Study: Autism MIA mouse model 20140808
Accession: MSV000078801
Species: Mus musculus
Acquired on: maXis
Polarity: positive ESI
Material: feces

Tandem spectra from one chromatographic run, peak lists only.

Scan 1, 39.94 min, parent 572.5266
Big peaks (>40%):
189.1379 214.1164 229.1252 415.6874 439.2419 556.3535 569.3175 569.4146 570.4661 572.5189

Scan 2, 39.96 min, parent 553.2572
Big peaks (>40%):
553.2571
Mid-size peaks (10-40%):
264.2657 264.2985 518.4901 524.3415 539.5209 542.3376 550.6337 551.2618 551.3679

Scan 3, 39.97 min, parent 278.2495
Big peaks (>40%):
149.1186 238.0626 259.1270 263.1231 263.2407 278.2459
Mid-size peaks (10-40%):
91.0584 103.0471 107.0989 189.1816

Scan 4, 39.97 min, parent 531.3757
Big peaks (>40%):
531.3799
Mid-size peaks (10-40%):
105.0693 145.0194 146.0292 388.4512 476.4283 477.2446 529.3643 529.3950 529.4084

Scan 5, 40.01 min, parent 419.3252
Big peaks (>40%):
419.3238
Mid-size peaks (10-40%):
417.2698 417.2961 417.3433
Small peaks (<10%):
80.8695 187.1547 314.2638 336.1303 343.9660 404.2249

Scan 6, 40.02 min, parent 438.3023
Big peaks (>40%):
104.9652 107.0864 117.0188 161.1348 245.1907 255.1971 373.2108 435.2900 436.3043 438.3022

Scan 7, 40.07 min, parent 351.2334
Big peaks (>40%):
349.1815
Mid-size peaks (10-40%):
138.0972 170.1161 237.2375 263.2386 268.1098 324.2001 331.3170 349.2760 351.2350

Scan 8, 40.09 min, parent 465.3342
Big peaks (>40%):
463.3105 465.3306
Mid-size peaks (10-40%):
69.0167 202.1217 215.1295 221.8156 225.0434 286.1510 327.1389 342.2003

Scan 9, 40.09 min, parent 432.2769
Big peaks (>40%):
371.2120 429.3205 429.3686 432.2778
Mid-size peaks (10-40%):
136.0886 205.1540 229.1287 247.1410 430.3295 430.3751

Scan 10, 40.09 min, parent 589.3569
Big peaks (>40%):
589.3517
Mid-size peaks (10-40%):
495.2946 501.3980 525.3923 574.4236 576.4258 586.4812 587.3962 587.4703 587.5400

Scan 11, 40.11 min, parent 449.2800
Big peaks (>40%):
449.2785
Mid-size peaks (10-40%):
381.3110 401.2144 401.2829 416.2445 417.2478 431.2690 434.3124 447.2921 447.3209

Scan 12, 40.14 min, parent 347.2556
Big peaks (>40%):
345.2360 347.2581
Mid-size peaks (10-40%):
172.9136 189.1182 204.0908 259.0580 303.2024 332.2622 332.6900 345.1886

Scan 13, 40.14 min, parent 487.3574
Big peaks (>40%):
485.3250 487.3573
Mid-size peaks (10-40%):
97.0627 174.9873 202.1189 204.1186 334.9679 467.3027 468.3239 485.3593

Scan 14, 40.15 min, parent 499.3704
Big peaks (>40%):
482.2899 497.3258 497.3599 499.3655
Mid-size peaks (10-40%):
117.0724 217.1385 372.2112 438.2975 484.3065 496.3459

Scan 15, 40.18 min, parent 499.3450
Big peaks (>40%):
497.3492 499.3403
Mid-size peaks (10-40%):
51.0127 226.9416 261.1553 345.1651 414.2927 482.2874 484.3187 485.3091

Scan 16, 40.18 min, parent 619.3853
Big peaks (>40%):
443.3289 602.5871 616.4788 616.5535 617.3577 617.4088 617.4911
Mid-size peaks (10-40%):
135.1178 147.1217 541.2532

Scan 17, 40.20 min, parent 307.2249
Big peaks (>40%):
307.2232
Mid-size peaks (10-40%):
278.2520 305.1615 305.3017
Small peaks (<10%):
92.0557 121.1019 209.1608 213.2397 240.1591 305.2523

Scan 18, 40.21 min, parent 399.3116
Big peaks (>40%):
399.3109
Mid-size peaks (10-40%):
117.0725 123.0462 145.0981 335.2558 367.3168 396.3607 397.2004 397.2510 397.3144

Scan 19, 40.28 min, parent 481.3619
Big peaks (>40%):
479.3446
Mid-size peaks (10-40%):
52.0575 259.1695 417.8855 419.4030 437.7781 451.3547 463.3917 478.2661 478.4289

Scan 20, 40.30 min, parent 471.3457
Big peaks (>40%):
346.2596 469.3253 469.3706 471.3438
Mid-size peaks (10-40%):
173.0777 225.0436 236.1271 284.0629 334.7607 406.2885

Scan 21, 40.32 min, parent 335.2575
Big peaks (>40%):
335.2555
Mid-size peaks (10-40%):
333.2409
Small peaks (<10%):
79.9174 119.0840 126.1043 161.1348 221.2120 277.7608 333.1794 333.3310

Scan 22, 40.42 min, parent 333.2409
Big peaks (>40%):
333.2379
Mid-size peaks (10-40%):
331.2209
Small peaks (<10%):
123.0924 211.0774 213.1335 219.8389 240.2669 241.2632 251.7210 295.2366

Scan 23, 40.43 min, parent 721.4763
Big peaks (>40%):
721.4688
Mid-size peaks (10-40%):
184.0716 219.7947 348.3022 349.2854 401.2157 717.4875 718.5042 718.5743 719.4481

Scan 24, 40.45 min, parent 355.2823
Big peaks (>40%):
355.2818
Mid-size peaks (10-40%):
46.0092 123.1165 253.2372 264.2619 265.2667 289.1555 303.7494 338.3471 350.3336

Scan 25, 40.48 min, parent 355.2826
Big peaks (>40%):
355.2802
Mid-size peaks (10-40%):
54.9295 181.1560 237.8071 285.1861 324.2318 326.2328 331.2260 331.2968 353.2388

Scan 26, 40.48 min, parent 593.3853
Big peaks (>40%):
590.4029 591.3682 591.4615 591.4883 593.3773
Mid-size peaks (10-40%):
110.0634 249.1404 307.7128 590.4113 590.4825

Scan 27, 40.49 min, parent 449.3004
Big peaks (>40%):
449.3006
Mid-size peaks (10-40%):
190.1174 217.1610 382.7646 390.2173 406.7104 428.2949 429.6951 431.4033 447.2818

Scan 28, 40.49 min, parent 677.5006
Big peaks (>40%):
273.2553 333.2388 357.2810 435.2971 539.4895 675.5021 677.4915
Mid-size peaks (10-40%):
303.2021 348.3045 674.4900

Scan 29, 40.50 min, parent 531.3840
Big peaks (>40%):
429.2995 443.3433 467.1933 529.3398 529.4007 531.3801
Mid-size peaks (10-40%):
165.0605 242.1565 252.1183 398.7258

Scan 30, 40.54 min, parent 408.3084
Big peaks (>40%):
408.3093
Mid-size peaks (10-40%):
105.0727 142.0393 175.1430 199.1247 243.2045 250.2914 264.2823 346.2734 406.2890
